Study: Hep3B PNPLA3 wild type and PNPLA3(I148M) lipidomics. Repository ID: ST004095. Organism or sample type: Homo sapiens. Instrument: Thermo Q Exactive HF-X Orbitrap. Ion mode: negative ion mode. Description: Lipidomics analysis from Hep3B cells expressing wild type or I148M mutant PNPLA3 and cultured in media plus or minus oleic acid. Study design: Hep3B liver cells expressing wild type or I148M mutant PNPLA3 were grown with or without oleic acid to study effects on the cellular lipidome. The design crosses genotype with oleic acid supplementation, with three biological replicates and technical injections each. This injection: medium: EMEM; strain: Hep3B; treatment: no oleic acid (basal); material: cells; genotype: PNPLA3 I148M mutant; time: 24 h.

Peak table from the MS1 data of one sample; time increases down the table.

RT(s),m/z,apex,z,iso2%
608,825.108,7.4e4,-,-
608,938.525,7.3e4,-,-
608,206.387,5.5e4,-,-
609,825.476,1.1e5,-,-
609,206.136,9.4e4,-,-
609,1554.072,8.2e4,1,-
610,960.520,2.2e5,-,-
610,851.527,7.2e4,-,-
610,1538.040,6.6e4,-,-
610,1581.093,5.6e4,-,-
611,1022.660,3.4e5,1,-
611,795.519,2.5e5,1,-
611,1136.655,2.0e5,1,-
611,1849.218,1.1e5,-,-
611,814.516,1.0e5,-,-
611,1630.104,9.6e4,1,84
611,1109.695,8.2e4,-,-
611,927.595,7.6e4,-,-
611,725.497,6.6e4,-,-
611,302.828,6.6e4,-,-
611,872.536,1.8e5,-,-
611,830.518,1.6e5,-,-
612,918.548,3.0e5,1,27
612,233.930,5.8e4,-,-
612,271.228,4.4e4,-,-
614,871.534,3.7e5,-,-
614,895.534,2.6e5,1,-
614,383.353,6.8e4,-,-
615,703.511,9.6e4,-,-
615,730.700,9.0e4,-,-
615,986.535,7.4e4,-,-
615,242.176,6.2e4,-,-
616,1516.038,2.1e5,1,61
616,1542.055,1.9e5,1,-
616,1473.991,1.8e5,1,33
616,866.449,1.7e5,-,-
616,736.128,1.2e5,-,-
616,838.538,1.0e5,-,-
616,708.518,8.2e4,-,-
616,736.874,7.8e4,-,-
